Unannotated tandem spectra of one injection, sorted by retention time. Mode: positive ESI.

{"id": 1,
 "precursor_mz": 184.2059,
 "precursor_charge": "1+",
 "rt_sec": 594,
 "productMz": [72.9378, 97.9693, 102.1282, 105.0339, 113.9640, 131.9744, 141.9587, 159.9692, 184.2062],
 "i": [14, 14, 4, 17, 100, 11, 42, 17, 27]}

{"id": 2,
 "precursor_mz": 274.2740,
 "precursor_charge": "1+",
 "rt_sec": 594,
 "productMz": [272.3224, 274.2741],
 "i": [100, 10]}

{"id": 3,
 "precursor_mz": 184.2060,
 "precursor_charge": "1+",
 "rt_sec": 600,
 "productMz": [72.9378, 97.9692, 105.0339, 113.9640, 131.9744, 141.9587, 159.9692, 184.2062],
 "i": [15, 15, 15, 100, 12, 47, 16, 23]}

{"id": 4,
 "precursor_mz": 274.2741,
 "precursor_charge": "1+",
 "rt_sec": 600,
 "productMz": [272.3224, 274.2741],
 "i": [100, 11]}

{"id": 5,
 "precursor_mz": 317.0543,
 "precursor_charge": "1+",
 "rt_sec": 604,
 "productMz": [168.0936, 187.1119, 188.1153, 199.1121, 205.1014, 213.1276, 220.1249, 223.1115, 227.1431, 269.1902, 315.1957, 315.3090, 317.0537],
 "i": [3, 67, 13, 5, 3, 4, 4, 3, 4, 6, 57, 4, 100]}

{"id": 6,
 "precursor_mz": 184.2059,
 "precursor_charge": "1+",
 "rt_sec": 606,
 "productMz": [72.9378, 97.9693, 105.0340, 113.9641, 131.9745, 141.9588, 159.9693, 184.2063],
 "i": [14, 14, 15, 100, 12, 44, 17, 22]}

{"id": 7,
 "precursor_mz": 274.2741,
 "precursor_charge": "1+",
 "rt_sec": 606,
 "productMz": [272.3224, 274.2741],
 "i": [100, 11]}

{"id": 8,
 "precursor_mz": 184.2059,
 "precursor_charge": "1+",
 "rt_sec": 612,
 "productMz": [72.9378, 97.9692, 105.0339, 113.9640, 131.9744, 141.9587, 159.9693, 184.2062],
 "i": [15, 12, 15, 100, 14, 45, 16, 25]}

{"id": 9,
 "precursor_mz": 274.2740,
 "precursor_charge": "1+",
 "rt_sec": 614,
 "productMz": [272.3224, 274.2740],
 "i": [100, 13]}

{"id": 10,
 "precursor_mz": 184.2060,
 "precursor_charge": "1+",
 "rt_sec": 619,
 "productMz": [72.9378, 97.9693, 105.0339, 113.9640, 131.9744, 141.9587, 159.9693, 184.2062],
 "i": [13, 14, 14, 100, 13, 44, 16, 28]}

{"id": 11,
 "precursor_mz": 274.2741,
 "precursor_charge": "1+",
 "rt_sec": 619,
 "productMz": [272.3224, 274.2741],
 "i": [100, 13]}

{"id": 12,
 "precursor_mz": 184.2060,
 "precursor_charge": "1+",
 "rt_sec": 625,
 "productMz": [72.9378, 97.9692, 105.0339, 113.9640, 131.9743, 141.9587, 159.9692, 184.2061],
 "i": [12, 10, 14, 100, 13, 40, 17, 28]}

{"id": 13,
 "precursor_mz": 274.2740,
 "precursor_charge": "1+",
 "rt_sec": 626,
 "productMz": [272.3224, 274.2740],
 "i": [100, 13]}

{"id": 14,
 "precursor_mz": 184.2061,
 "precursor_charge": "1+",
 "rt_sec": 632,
 "productMz": [72.9378, 90.9482, 97.9692, 102.1282, 105.0339, 113.9640, 123.0807, 131.9744, 141.9587, 159.9692, 184.2061],
 "i": [13, 4, 12, 4, 16, 100, 4, 15, 42, 18, 33]}

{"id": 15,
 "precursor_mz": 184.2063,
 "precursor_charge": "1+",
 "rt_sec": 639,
 "productMz": [72.9378, 90.9483, 97.9693, 105.0340, 113.9641, 123.0808, 131.9744, 141.9588, 154.9904, 159.9693, 184.2062],
 "i": [13, 4, 10, 14, 100, 5, 16, 45, 5, 18, 42]}

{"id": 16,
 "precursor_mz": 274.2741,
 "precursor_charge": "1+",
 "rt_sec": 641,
 "productMz": [272.3224, 274.2741],
 "i": [100, 13]}

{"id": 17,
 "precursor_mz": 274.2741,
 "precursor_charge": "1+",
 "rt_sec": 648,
 "productMz": [272.3224, 274.2741],
 "i": [100, 12]}

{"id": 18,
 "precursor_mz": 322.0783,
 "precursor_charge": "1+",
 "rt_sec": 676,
 "productMz": [281.0510, 282.0514, 283.0306, 299.0616, 300.0621, 301.0585],
 "i": [33, 8, 9, 100, 24, 8]}

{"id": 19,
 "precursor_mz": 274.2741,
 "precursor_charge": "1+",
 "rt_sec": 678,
 "productMz": [272.3224, 274.2740],
 "i": [100, 11]}

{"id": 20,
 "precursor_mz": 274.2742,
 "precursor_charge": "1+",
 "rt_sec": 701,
 "productMz": [272.3225, 274.2742],
 "i": [100, 13]}

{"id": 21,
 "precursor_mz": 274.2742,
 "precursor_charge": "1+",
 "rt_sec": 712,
 "productMz": [272.3225, 274.2742],
 "i": [100, 11]}

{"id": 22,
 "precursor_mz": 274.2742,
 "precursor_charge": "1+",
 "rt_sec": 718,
 "productMz": [272.3224, 274.2740],
 "i": [100, 12]}

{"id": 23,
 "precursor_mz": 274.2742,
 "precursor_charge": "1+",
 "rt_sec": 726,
 "productMz": [272.3224, 274.2741],
 "i": [100, 11]}

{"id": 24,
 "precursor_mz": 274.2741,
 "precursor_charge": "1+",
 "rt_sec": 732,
 "productMz": [272.3224, 274.2742],
 "i": [100, 11]}

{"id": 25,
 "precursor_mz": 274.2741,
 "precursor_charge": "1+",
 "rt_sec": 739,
 "productMz": [272.3224, 274.2741],
 "i": [100, 11]}

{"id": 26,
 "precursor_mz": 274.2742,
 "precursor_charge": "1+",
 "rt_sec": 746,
 "productMz": [272.3224, 274.2741],
 "i": [100, 12]}

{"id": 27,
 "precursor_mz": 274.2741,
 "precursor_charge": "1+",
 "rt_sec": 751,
 "productMz": [272.3224, 274.2740],
 "i": [100, 10]}

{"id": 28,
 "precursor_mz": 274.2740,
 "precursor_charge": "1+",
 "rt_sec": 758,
 "productMz": [272.3224, 274.2741],
 "i": [100, 11]}

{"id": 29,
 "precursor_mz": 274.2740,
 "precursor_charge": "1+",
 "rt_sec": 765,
 "productMz": [272.3224, 274.2740],
 "i": [100, 11]}

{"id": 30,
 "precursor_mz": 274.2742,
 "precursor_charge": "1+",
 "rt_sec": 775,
 "productMz": [272.3224, 274.2742],
 "i": [100, 10]}

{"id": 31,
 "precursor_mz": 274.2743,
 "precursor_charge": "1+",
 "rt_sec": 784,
 "productMz": [272.3226, 274.2742],
 "i": [100, 11]}

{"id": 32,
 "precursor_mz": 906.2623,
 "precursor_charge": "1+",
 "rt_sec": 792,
 "productMz": [73.0475, 91.0579, 149.0450, 221.0844, 225.0430, 239.0951, 285.0098, 299.0617, 341.0178, 355.0698, 356.0709, 359.0284, 429.0888, 430.0898],
 "i": [79, 25, 48, 46, 39, 51, 33, 61, 26, 100, 22, 78, 85, 23]}

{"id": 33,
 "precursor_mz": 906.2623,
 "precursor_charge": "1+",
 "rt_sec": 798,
 "productMz": [73.0475, 91.0580, 149.0451, 221.0846, 225.0432, 239.0952, 285.0097, 299.0618, 341.0178, 355.0701, 356.0703, 359.0286, 429.0891, 430.0894],
 "i": [73, 22, 41, 41, 36, 40, 35, 57, 26, 100, 24, 70, 78, 24]}

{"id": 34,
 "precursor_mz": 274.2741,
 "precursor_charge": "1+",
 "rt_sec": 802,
 "productMz": [272.3224, 274.2741],
 "i": [100, 10]}

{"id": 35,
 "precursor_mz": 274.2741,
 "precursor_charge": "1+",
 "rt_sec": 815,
 "productMz": [272.3223, 274.2740],
 "i": [100, 11]}

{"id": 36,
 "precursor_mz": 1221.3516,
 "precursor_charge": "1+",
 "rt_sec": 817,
 "productMz": [91.0580, 149.0451, 167.0556, 225.0432, 281.0512, 285.0099, 299.0619, 355.0702, 356.0707, 359.0286, 360.0289, 371.1014, 373.0794, 429.0891],
 "i": [27, 14, 21, 19, 15, 54, 61, 100, 25, 69, 18, 29, 13, 37]}

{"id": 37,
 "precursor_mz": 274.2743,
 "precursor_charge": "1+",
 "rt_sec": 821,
 "productMz": [272.3224, 274.2741],
 "i": [100, 11]}

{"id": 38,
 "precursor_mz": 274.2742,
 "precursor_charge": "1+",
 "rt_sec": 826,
 "productMz": [272.3223, 274.2741],
 "i": [100, 10]}

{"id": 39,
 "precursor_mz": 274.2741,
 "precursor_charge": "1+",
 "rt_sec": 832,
 "productMz": [272.3223, 274.2740],
 "i": [100, 11]}

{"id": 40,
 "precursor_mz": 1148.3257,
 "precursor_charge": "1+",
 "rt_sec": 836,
 "productMz": [91.0579, 167.0555, 223.0638, 225.0430, 281.0510, 285.0096, 299.0616, 355.0698, 356.0704, 359.0283, 360.0288, 371.1013, 373.0791, 429.0889],
 "i": [39, 19, 14, 20, 14, 55, 63, 100, 21, 65, 13, 31, 14, 30]}

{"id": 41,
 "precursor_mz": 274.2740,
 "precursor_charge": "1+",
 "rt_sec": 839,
 "productMz": [272.3224, 274.2740],
 "i": [100, 11]}

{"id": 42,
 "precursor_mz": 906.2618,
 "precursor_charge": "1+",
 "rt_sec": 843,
 "productMz": [73.0475, 149.0450, 221.0844, 225.0430, 239.0950, 281.0510, 285.0098, 299.0618, 341.0174, 355.0700, 356.0700, 359.0284, 429.0891, 430.0895],
 "i": [85, 44, 49, 39, 55, 25, 34, 61, 26, 100, 27, 76, 80, 22]}

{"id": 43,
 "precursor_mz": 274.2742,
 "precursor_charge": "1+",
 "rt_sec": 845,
 "productMz": [272.3224, 274.2740],
 "i": [100, 11]}

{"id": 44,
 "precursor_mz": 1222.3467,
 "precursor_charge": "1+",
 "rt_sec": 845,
 "productMz": [91.0579, 149.0450, 167.0556, 225.0430, 285.0097, 299.0617, 300.0623, 355.0699, 356.0704, 357.0676, 359.0284, 360.0289, 371.1013, 429.0891],
 "i": [22, 18, 20, 22, 58, 60, 16, 100, 36, 16, 65, 21, 27, 32]}

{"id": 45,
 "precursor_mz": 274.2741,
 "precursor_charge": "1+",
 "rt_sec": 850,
 "productMz": [272.3224, 274.2741],
 "i": [100, 11]}

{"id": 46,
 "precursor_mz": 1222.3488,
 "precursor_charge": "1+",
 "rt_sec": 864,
 "productMz": [91.0579, 149.0449, 167.0555, 225.0430, 285.0096, 299.0617, 300.0621, 355.0698, 356.0704, 357.0675, 359.0283, 360.0286, 371.1012, 429.0888],
 "i": [30, 16, 21, 21, 56, 63, 16, 100, 35, 17, 69, 23, 30, 34]}

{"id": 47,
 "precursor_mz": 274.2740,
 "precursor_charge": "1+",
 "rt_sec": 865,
 "productMz": [272.3223, 274.2739],
 "i": [100, 11]}

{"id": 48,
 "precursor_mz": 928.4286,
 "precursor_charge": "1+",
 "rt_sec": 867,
 "productMz": [73.0475, 91.0579, 167.0556, 223.0639, 225.0432, 281.0511, 285.0098, 299.0618, 355.0700, 356.0704, 359.0285, 360.0290, 371.1014, 429.0891],
 "i": [25, 54, 16, 22, 24, 16, 54, 62, 100, 26, 54, 13, 37, 26]}

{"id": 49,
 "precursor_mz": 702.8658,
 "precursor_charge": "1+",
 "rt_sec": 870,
 "productMz": [90.9771, 158.9641, 226.9514, 294.9388, 362.9262, 430.9138],
 "i": [30, 45, 100, 7, 25, 9]}

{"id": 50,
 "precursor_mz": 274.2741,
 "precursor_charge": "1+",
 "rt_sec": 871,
 "productMz": [272.3223, 274.2739],
 "i": [100, 14]}

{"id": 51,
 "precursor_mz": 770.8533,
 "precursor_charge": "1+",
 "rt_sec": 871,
 "productMz": [90.9772, 158.9641, 226.9515, 294.9390, 362.9263, 430.9139],
 "i": [28, 40, 100, 4, 27, 18]}

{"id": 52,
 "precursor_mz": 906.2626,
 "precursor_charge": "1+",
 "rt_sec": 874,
 "productMz": [73.0475, 91.0579, 149.0449, 167.0555, 221.0845, 225.0429, 239.0948, 281.0510, 285.0096, 299.0617, 355.0699, 356.0708, 359.0284, 429.0887],
 "i": [76, 29, 37, 20, 42, 40, 50, 22, 35, 56, 100, 23, 73, 78]}

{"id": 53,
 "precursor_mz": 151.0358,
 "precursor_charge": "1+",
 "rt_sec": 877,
 "productMz": [68.9828, 77.9994, 78.9996, 82.0144, 87.0046, 88.0048, 100.0248, 110.0091, 111.0096, 111.9687, 113.9640, 115.9644, 128.0195, 149.0234],
 "i": [22, 34, 18, 49, 30, 45, 23, 100, 13, 25, 35, 15, 98, 20]}

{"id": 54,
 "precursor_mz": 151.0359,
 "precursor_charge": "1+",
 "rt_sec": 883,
 "productMz": [77.9994, 79.0185, 82.0144, 87.0046, 88.0048, 88.0237, 100.0248, 110.0091, 111.9687, 113.9640, 121.0287, 128.0195, 129.0200, 149.0235],
 "i": [27, 24, 23, 24, 13, 14, 28, 48, 41, 28, 15, 99, 12, 100]}

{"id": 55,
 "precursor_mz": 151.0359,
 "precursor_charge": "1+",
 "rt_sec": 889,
 "productMz": [77.9994, 79.0185, 82.0144, 86.9932, 87.0046, 88.0238, 100.0248, 110.0091, 111.9687, 113.9640, 121.0287, 128.0195, 129.0200, 149.0235],
 "i": [12, 10, 14, 8, 10, 6, 19, 28, 23, 11, 13, 67, 7, 100]}

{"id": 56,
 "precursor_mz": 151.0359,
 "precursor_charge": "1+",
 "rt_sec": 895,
 "productMz": [68.9828, 79.0185, 82.0144, 86.9933, 87.0047, 100.0248, 105.0037, 110.0091, 111.9687, 121.0287, 128.0195, 129.0200, 149.0235],
 "i": [5, 5, 10, 6, 4, 17, 5, 20, 13, 14, 54, 6, 100]}

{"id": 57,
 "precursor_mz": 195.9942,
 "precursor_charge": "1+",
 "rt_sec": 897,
 "productMz": [71.9526, 72.9378, 89.0603, 113.9640, 125.9644, 126.9722, 131.9511, 131.9744, 149.9616, 154.9669, 154.9903, 172.9777, 173.0009, 194.1177],
 "i": [7, 10, 9, 100, 11, 6, 12, 50, 11, 7, 24, 17, 20, 18]}

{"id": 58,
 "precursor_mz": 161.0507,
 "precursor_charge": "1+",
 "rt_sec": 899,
 "productMz": [57.0342, 72.9377, 84.9603, 113.9640, 115.9796, 120.0238, 131.9743, 133.0649, 138.0342, 139.0296, 139.9821, 141.9587, 159.0652, 161.0502],
 "i": [5, 9, 11, 55, 7, 20, 26, 8, 100, 7, 5, 8, 6, 36]}

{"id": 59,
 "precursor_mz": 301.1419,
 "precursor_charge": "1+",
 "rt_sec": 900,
 "productMz": [84.9602, 197.8910, 208.8831, 215.9014, 235.8700, 236.8780, 236.9198, 237.9084, 238.8725, 253.8806, 254.8889, 256.8830, 276.8957, 301.1411],
 "i": [13, 27, 16, 7, 20, 54, 8, 14, 20, 35, 17, 26, 21, 100]}

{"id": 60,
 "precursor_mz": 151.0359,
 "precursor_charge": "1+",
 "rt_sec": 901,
 "productMz": [82.0144, 86.9933, 100.0248, 110.0091, 111.9687, 121.0287, 128.0195, 129.0200, 149.0235],
 "i": [7, 4, 14, 16, 9, 13, 47, 5, 100]}

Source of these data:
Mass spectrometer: Q Exactive HF-X
Method: positive mode, MS2, Q Exactive HF-X
Run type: blank
Title: DOM Interlab-LCMS 2021 - lab 18
Accession: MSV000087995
